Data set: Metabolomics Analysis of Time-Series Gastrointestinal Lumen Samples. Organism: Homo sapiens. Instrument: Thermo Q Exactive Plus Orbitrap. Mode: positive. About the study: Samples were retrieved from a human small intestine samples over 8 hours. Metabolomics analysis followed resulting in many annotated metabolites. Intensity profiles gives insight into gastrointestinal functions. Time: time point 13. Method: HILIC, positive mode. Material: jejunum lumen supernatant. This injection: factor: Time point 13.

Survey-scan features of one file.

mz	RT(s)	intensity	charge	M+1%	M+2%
302.179	527	4.6e5	-	-	-
261.059	527	4.0e5	-	-	-
420.210	528	2.4e6	1	24	-
139.123	528	1.9e6	-	-	-
116.107	528	1.0e6	1	4	-
367.122	528	6.4e5	-	-	-
744.369	528	5.9e5	1	32	-
347.157	528	5.5e5	-	-	-
470.310	528	5.3e5	1	30	-
332.146	528	5.2e5	-	-	-
451.186	528	4.3e5	1	26	35
191.103	528	2.8e6	1	6	-
421.256	528	9.5e5	2	41	-
306.167	528	8.6e5	1	7	-
334.162	528	8.1e5	1	11	-
334.144	528	4.9e5	-	-	-
402.177	528	4.2e5	-	-	-
322.188	529	7.5e5	-	-	-
288.204	529	2.2e6	1	14	-
305.135	530	3.0e6	1	11	-
333.178	530	2.5e6	1	16	-
139.123	530	1.9e6	-	-	-
359.241	530	6.5e5	-	-	-
348.178	530	5.8e5	-	-	-
292.151	530	4.1e5	-	-	-
88.076	530	2.4e6	-	-	-
389.204	530	1.8e6	1	20	-
411.186	530	5.7e5	-	-	-
482.226	530	3.9e5	-	-	-
118.065	531	2.1e6	-	-	-
237.091	531	1.7e6	1	9	-
72.081	531	1.5e6	-	-	-
388.220	531	4.6e5	-	-	-
577.248	531	3.9e5	-	-	-
475.178	531	2.1e6	1	15	5
136.080	531	1.7e6	-	-	-
356.120	531	1.3e6	1	14	-
841.423	531	1.2e6	1	40	11
462.221	531	1.2e6	1	19	-
290.135	531	8.8e5	-	-	-
707.224	531	7.9e5	1	29	-
712.355	531	7.8e5	2	85	-
87.056	531	7.1e5	-	-	-
267.171	531	6.5e5	1	20	-
408.199	531	6.5e5	-	-	-
375.189	531	5.8e5	-	-	-
275.136	531	5.0e5	-	-	-
361.075	531	4.9e5	-	-	-
340.199	531	4.8e5	-	-	-
116.034	531	4.5e5	-	-	-
357.250	531	4.5e5	-	-	-
632.305	531	4.2e5	-	-	-
832.927	531	4.0e5	2	106	-
319.141	532	2.8e6	1	18	-
331.235	532	1.4e6	1	17	-
303.167	532	1.4e6	-	-	-
134.064	532	4.3e5	-	-	-
88.070	532	4.2e5	-	-	-
84.045	533	2.9e6	1	6	-
361.199	533	2.7e6	1	20	-
135.082	533	1.5e6	1	4	-
152.083	533	1.1e6	-	-	-
150.073	533	9.1e5	-	-	-
86.057	533	8.6e5	-	-	-
872.486	533	8.3e5	1	47	-
105.074	533	8.3e5	-	-	-
495.209	533	8.1e5	-	-	-
88.070	533	7.0e5	-	-	-
212.093	533	5.9e5	-	-	-
89.076	533	5.5e5	-	-	-
107.087	533	4.3e5	-	-	-
200.103	533	2.7e6	1	8	-
294.182	533	1.8e6	1	17	-
493.197	533	1.6e6	1	22	-
490.178	533	1.6e6	1	18	-
87.063	533	1.6e6	-	-	-
644.241	533	1.5e6	1	26	-
398.204	533	1.2e6	1	20	-
649.197	533	1.2e6	1	28	-
102.055	533	7.5e5	-	-	-
180.087	533	5.5e5	-	-	-
331.162	533	5.1e5	-	-	-
133.069	534	2.7e6	1	6	-
304.151	534	1.9e6	1	15	-
385.130	534	4.5e5	-	-	-
506.298	534	5.4e5	1	29	-
349.162	534	4.6e5	-	-	-
333.193	534	4.1e5	-	-	-
366.152	534	4.1e5	-	-	-
88.076	535	2.2e6	-	-	-
102.128	535	1.6e6	-	-	-
72.081	535	1.6e6	-	-	-
405.746	535	1.2e6	2	43	-
603.348	535	9.0e5	1	33	-
122.097	535	8.2e5	-	-	-
771.401	535	5.2e5	1	43	-
214.031	535	5.1e5	-	-	-
280.140	535	4.0e5	-	-	-
214.149	535	5.9e5	-	-	-
326.183	535	5.4e5	-	-	-
214.075	535	4.6e5	-	-	-
418.135	535	4.6e5	-	-	-
515.783	535	4.4e5	2	73	-
88.076	536	2.3e6	-	-	-
417.199	536	1.2e6	-	-	-
75.100	536	1.1e6	-	-	-
90.092	536	5.0e5	-	-	-
346.173	536	4.5e5	-	-	-
549.253	536	4.4e5	1	30	-
72.081	536	1.6e6	-	-	-
302.135	536	1.2e6	-	-	-
199.069	536	3.9e5	-	-	-
118.087	537	1.6e6	-	-	-
198.085	537	5.5e5	-	-	-
641.400	537	4.1e5	1	43	-
519.204	537	5.9e5	1	20	-
88.076	538	2.3e6	-	-	-
118.065	538	2.2e6	-	-	-
216.064	538	1.2e6	-	-	-
489.118	538	1.1e6	1	21	-
555.242	538	1.0e6	1	25	-
483.257	538	8.0e5	1	33	-
374.156	538	5.6e5	1	16	-
264.120	539	1.0e6	-	-	-
97.029	539	9.5e5	-	-	-
113.108	539	3.0e6	-	-	-
448.256	539	7.6e5	1	24	-
561.215	539	7.4e5	1	19	-
574.357	539	4.9e5	1	26	-
342.140	539	4.7e5	1	14	-
325.114	540	2.8e6	1	14	-
85.029	540	1.8e6	-	-	-
226.080	540	5.9e5	-	-	-
354.214	540	5.6e5	1	26	-
403.183	540	5.4e5	-	-	-
187.072	540	5.3e5	-	-	-
546.216	540	4.4e5	-	-	-
124.040	540	4.0e5	-	-	-
217.155	540	2.2e6	1	11	-
566.294	540	1.9e6	1	33	-
626.209	540	9.7e5	1	30	-
630.293	540	5.1e5	1	38	-
219.134	541	1.5e6	1	13	-
102.128	541	1.5e6	-	-	-
600.373	541	9.4e5	1	26	-
291.119	541	8.6e5	1	17	-
342.659	541	4.7e5	2	36	-
248.125	541	4.5e5	-	-	-
419.178	541	4.1e5	-	-	-
301.151	541	2.4e6	1	14	-
555.290	541	1.8e6	1	28	6
317.219	541	5.8e5	-	-	-
320.146	541	4.9e5	-	-	-
436.194	541	4.7e5	1	24	-
238.155	541	4.5e5	-	-	-
340.199	542	1.7e6	1	18	-
253.155	542	7.9e5	-	-	-
97.029	543	1.3e6	-	-	-
145.050	543	1.1e6	-	-	-
324.166	543	1.1e6	1	17	-
127.039	543	7.7e5	-	-	-
510.221	543	6.8e5	1	31	-
347.157	543	4.4e5	-	-	-
372.189	543	2.4e6	1	15	-
163.060	543	1.2e6	-	-	-
343.124	544	2.8e6	1	11	4
252.108	544	2.4e6	1	10	-
85.029	544	2.0e6	1	5	-
234.098	544	1.4e6	1	13	-
531.242	544	1.4e6	1	26	-
650.855	544	8.9e5	2	58	-
214.145	544	5.0e5	-	-	-
451.256	544	4.7e5	1	23	-
345.225	544	3.8e5	-	-	-
237.091	544	2.9e6	1	8	-
707.223	544	1.7e6	1	27	10
77.039	544	1.6e6	-	-	-
205.083	544	1.6e6	1	7	-
455.226	544	1.4e6	1	19	-
326.183	544	1.3e6	1	13	-
75.100	544	1.1e6	-	-	-
282.119	544	9.6e5	1	11	-
547.200	544	7.0e5	1	22	-
214.031	544	6.0e5	-	-	-
373.173	544	5.7e5	-	-	-
602.839	544	5.5e5	2	75	-
371.241	544	5.2e5	1	18	-
187.145	544	5.1e5	-	-	-
553.224	544	5.1e5	-	-	-
568.276	544	4.5e5	2	51	-
88.076	545	2.2e6	-	-	-
607.322	545	8.8e5	2	50	-
519.205	545	6.7e5	1	35	-
454.304	545	5.7e5	1	25	-
872.365	545	4.1e5	2	85	-
118.065	545	2.1e6	-	-	-
334.162	545	9.7e5	1	14	-
227.103	545	6.0e5	-	-	-
533.771	546	1.1e6	2	62	-
239.140	546	8.8e5	1	16	-
159.077	546	7.4e5	-	-	-
275.136	546	2.8e6	1	12	-
835.902	546	4.2e5	2	93	-
581.306	547	3.0e6	1	28	5
586.358	547	2.3e6	1	30	6
293.682	547	1.5e6	2	38	-
291.157	547	6.4e5	2	26	-
361.173	547	5.2e5	-	-	-
297.118	547	4.8e5	-	-	-
412.251	547	4.5e5	2	44	-
261.120	547	4.1e5	-	-	-
88.076	547	2.4e6	-	-	-
824.912	547	1.4e6	2	102	-
133.061	547	7.9e5	-	-	-
319.162	547	6.4e5	-	-	-
599.803	547	6.1e5	2	61	-
380.155	547	5.9e5	-	-	-
313.053	547	4.7e5	-	-	-
356.194	548	7.6e5	1	17	-
475.216	548	3.0e6	1	22	4
113.108	548	2.9e6	-	-	-
102.128	548	1.5e6	-	-	-
249.109	548	1.3e6	1	12	-
497.198	548	1.3e6	1	21	-
75.100	548	9.8e5	-	-	-
122.097	548	7.6e5	-	-	-
421.194	548	5.6e5	1	16	-
784.387	548	4.6e5	1	35	-
223.075	549	2.6e6	1	7	5
443.226	549	4.3e5	-	-	-
343.235	549	6.5e5	1	20	-
674.351	549	6.4e5	2	72	-
288.229	549	5.4e5	-	-	-
278.135	550	5.6e5	-	-	-
367.122	550	5.3e5	-	-	-
428.214	550	5.2e5	1	24	-
640.405	550	4.3e5	1	42	-
406.183	550	3.0e6	-	-	-
459.294	550	1.7e6	1	19	-
286.114	550	1.4e6	1	15	-
291.069	550	9.4e5	1	13	-
323.146	550	6.1e5	-	-	-
588.264	550	5.4e5	1	26	-
361.246	550	4.6e5	-	-	-
292.086	551	4.3e5	-	-	-
260.198	551	2.8e6	1	14	-
484.253	551	2.6e6	-	-	-
529.263	551	1.2e6	1	22	-
326.145	551	1.1e6	1	17	9
267.102	551	7.8e5	-	-	-
504.194	551	6.6e5	1	18	-
317.219	551	4.8e5	-	-	-
102.128	552	1.5e6	-	-	-
365.156	552	7.6e5	-	-	-
509.149	552	7.0e5	1	19	-
357.178	552	6.5e5	-	-	-
347.157	552	4.9e5	-	-	-
316.151	552	4.4e5	-	-	-
496.235	552	4.3e5	2	55	-
306.160	552	4.3e5	-	-	-
223.145	552	8.3e5	1	12	-
86.097	552	7.1e5	-	-	-
290.135	553	9.9e5	1	11	-
333.141	553	8.3e5	1	17	-
231.098	553	1.8e6	1	9	-
567.745	553	5.0e5	2	71	-
615.348	554	7.1e5	1	29	-
407.187	554	6.0e5	-	-	-
214.033	554	5.8e5	1	9	-
235.093	554	4.1e5	-	-	-
226.080	554	8.6e5	-	-	-
308.177	554	7.2e5	2	29	-
84.045	554	6.7e5	-	-	-
347.230	554	5.6e5	1	10	-
444.283	554	4.0e5	1	14	-
113.108	555	2.9e6	-	-	-
249.109	555	2.2e6	1	8	-
203.140	555	1.5e6	1	10	-
278.154	555	1.1e6	1	18	-
638.821	555	5.4e5	2	69	-
862.417	555	4.5e5	-	-	-
301.151	555	2.1e6	1	13	-
111.092	555	2.1e6	-	-	-
331.162	555	1.9e6	1	15	-
394.171	555	8.4e5	1	15	-
494.274	555	6.9e5	1	26	-
214.145	555	5.5e5	-	-	-
247.641	555	3.9e5	-	-	-
571.321	555	2.6e6	1	28	7
72.081	555	1.7e6	-	-	-
286.164	555	1.5e6	2	28	-
374.166	555	8.2e5	-	-	-
351.159	555	7.4e5	1	14	8
273.157	555	5.4e5	-	-	-
550.808	555	4.2e5	2	47	-
274.188	556	2.6e6	1	12	-
462.194	557	1.1e6	2	49	-
347.157	557	7.6e5	1	14	-
185.129	557	6.7e5	-	-	-
369.251	557	5.2e5	1	21	-
118.065	557	2.2e6	-	-	-
356.194	557	7.6e5	1	17	-
674.301	557	6.0e5	1	26	-
317.146	557	5.7e5	-	-	-
751.820	557	4.0e5	2	86	-
253.119	557	4.0e5	-	-	-
375.225	557	4.0e5	-	-	-
255.146	557	2.8e6	1	11	-
332.146	557	9.1e5	-	-	-
97.029	557	5.6e5	-	-	-
727.328	557	5.3e5	1	31	-
127.039	557	4.7e5	-	-	-
320.146	557	4.6e5	-	-	-
346.173	558	2.8e6	1	13	-
113.108	558	2.7e6	-	-	-
474.294	558	8.4e5	1	23	-
750.387	558	5.7e5	1	39	-
214.146	558	5.4e5	-	-	-
88.076	558	2.2e6	-	-	-
102.128	558	1.5e6	-	-	-
375.697	558	1.1e6	2	39	-
69.034	559	2.1e6	-	-	-
358.173	559	1.3e6	1	14	-
759.885	559	9.9e5	2	89	-
272.125	559	9.4e5	-	-	-
258.109	559	6.2e5	-	-	-
291.120	559	4.4e5	-	-	-
802.344	559	2.3e6	2	83	-
349.173	559	1.1e6	-	-	-
641.234	559	9.2e5	-	-	-
373.173	559	8.2e5	1	20	-
223.075	559	7.2e5	-	-	-
189.135	559	7.0e5	-	-	-
275.136	559	7.0e5	-	-	-
115.039	559	5.8e5	-	-	-
442.193	559	5.0e5	-	-	-
501.232	559	4.2e5	-	-	-
687.335	559	3.9e5	2	55	-
505.178	560	2.9e6	1	20	-
289.093	560	2.2e6	1	13	-
180.087	560	2.0e6	-	-	-
163.061	560	1.9e6	-	-	-
99.044	560	1.8e6	-	-	-
287.125	560	1.6e6	1	14	-
109.029	560	1.4e6	-	-	-
550.236	560	1.3e6	1	20	-
168.066	560	9.3e5	-	-	-
487.167	560	9.2e5	1	25	-
271.082	560	8.5e5	-	-	-
162.077	560	7.6e5	-	-	-
272.136	560	7.5e5	-	-	-
259.082	560	6.9e5	-	-	-
307.103	560	6.4e5	-	-	-
238.039	560	6.1e5	-	-	-
204.087	560	5.2e5	-	-	-
81.034	560	4.6e5	-	-	-
186.077	560	4.1e5	-	-	-
253.072	560	4.1e5	-	-	-
371.691	560	2.3e6	1	8	-
281.659	560	2.2e6	2	31	-
562.311	560	1.2e6	1	33	-
259.093	560	1.0e6	-	-	-
413.215	560	9.4e5	1	21	-
500.309	560	7.3e5	1	26	-
742.375	560	6.5e5	1	41	-
720.369	560	5.4e5	1	34	-
91.058	560	4.0e5	-	-	-
209.129	561	2.7e6	1	11	-
259.130	561	2.4e6	1	11	-
888.941	561	1.5e6	2	81	-
286.213	561	1.2e6	1	14	-
190.083	561	9.8e5	-	-	-
134.045	561	7.8e5	-	-	-
623.316	561	5.9e5	1	36	-
793.341	561	3.8e5	1	35	-
255.135	561	3.0e6	1	11	-
347.230	561	9.4e5	1	16	-
420.164	561	9.0e5	-	-	-
143.610	561	6.0e5	-	-	-
130.087	562	1.1e6	-	-	-
304.162	562	1.0e6	-	-	-
84.081	562	6.7e5	-	-	-
388.183	562	9.7e5	1	15	-
214.149	562	5.7e5	-	-	-
479.181	562	4.4e5	-	-	-
190.158	562	4.4e5	-	-	-
338.183	562	2.3e6	1	18	-
274.188	562	2.2e6	1	10	-
448.205	562	1.5e6	1	16	-
259.141	562	1.2e6	1	11	-
365.106	562	6.9e5	-	-	-
350.183	562	4.0e5	-	-	-
235.120	562	3.9e5	-	-	-
89.108	563	1.9e6	-	-	-
505.227	563	1.5e6	1	27	-
602.352	563	4.6e5	1	32	-
235.093	563	1.4e6	1	7	-
214.034	563	6.0e5	-	-	-
398.204	563	5.2e5	-	-	-
89.108	564	2.7e6	-	-	-
